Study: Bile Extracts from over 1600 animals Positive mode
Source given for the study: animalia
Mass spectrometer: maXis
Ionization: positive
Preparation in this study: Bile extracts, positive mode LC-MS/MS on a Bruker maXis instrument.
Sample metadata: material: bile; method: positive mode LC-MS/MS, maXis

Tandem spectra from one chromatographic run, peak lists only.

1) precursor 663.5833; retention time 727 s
MZ Height
158.957 5
200.942 7
215.087 6
216.089 4
216.919 4
226.910 4
226.945 8
252.973 5
311.236 3
311.295 11
312.309 4
325.092 3
661.477 6
663.589 100

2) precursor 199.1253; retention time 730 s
MZ Height
148.976 9
150.974 6
153.046 12
169.043 11
169.079 23
181.114 100
182.114 16
183.115 4

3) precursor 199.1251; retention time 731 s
MZ Height
123.035 4
148.977 23
150.975 7
153.046 7
169.042 7
169.077 21
181.068 5
181.114 100
182.116 13
183.113 7

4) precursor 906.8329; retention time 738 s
MZ Height
158.964 10
226.951 100
227.954 4
283.020 6
294.936 5
362.926 42
430.837 4
430.915 30
498.902 7
566.884 7

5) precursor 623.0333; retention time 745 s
MZ Height
289.946 11
331.950 11
351.952 7
393.972 28
413.972 17
415.976 14
455.987 20
457.984 9
475.993 27
477.988 42
540.008 100
541.012 10
558.014 37
623.032 82

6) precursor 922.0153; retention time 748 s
MZ Height
158.976 3
210.909 3
223.124 3
235.092 4
236.892 4
274.874 3
301.140 10
302.119 3
305.255 3
522.646 3
678.968 4
789.999 3
922.015 100

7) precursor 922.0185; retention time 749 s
MZ Height
178.901 2
226.902 3
282.873 3
301.093 4
301.137 16
302.142 6
448.967 3
463.241 2
511.702 3
705.942 4
762.587 3
790.011 5
840.653 2
922.012 100

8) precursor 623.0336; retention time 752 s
MZ Height
289.939 7
331.952 12
351.961 10
393.970 26
413.973 17
415.972 17
455.987 19
457.985 9
475.992 24
477.988 40
540.006 100
541.009 13
558.016 34
623.029 86

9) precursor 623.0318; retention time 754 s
MZ Height
289.941 11
331.951 12
351.959 9
393.971 22
413.978 18
415.973 16
455.986 22
457.981 7
475.994 25
477.988 37
540.007 100
541.009 12
558.018 35
623.031 83

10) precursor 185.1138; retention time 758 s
MZ Height
97.946 13
97.969 74
98.969 20
113.963 66
116.968 33
118.967 18
126.964 13
131.973 100
136.952 41
148.964 90
149.982 15
150.954 25
154.963 17
159.969 27

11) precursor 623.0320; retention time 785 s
MZ Height
289.943 7
331.953 13
351.961 8
393.968 25
413.977 15
415.972 16
455.987 22
457.984 7
475.993 25
477.989 39
540.006 100
541.008 11
558.016 35
623.030 86

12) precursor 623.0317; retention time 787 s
MZ Height
289.945 9
331.953 12
351.959 9
393.970 23
413.976 14
415.972 14
455.986 20
457.985 7
475.995 22
477.990 38
540.007 100
541.011 11
558.015 32
623.033 94

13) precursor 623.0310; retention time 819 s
MZ Height
289.944 9
331.953 12
351.957 10
393.969 23
413.976 16
415.971 15
455.988 19
457.981 7
475.993 23
477.989 37
540.007 100
541.009 14
558.018 35
623.031 96

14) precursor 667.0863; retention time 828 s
MZ Height
540.013 12
621.917 9
622.030 100
623.035 17
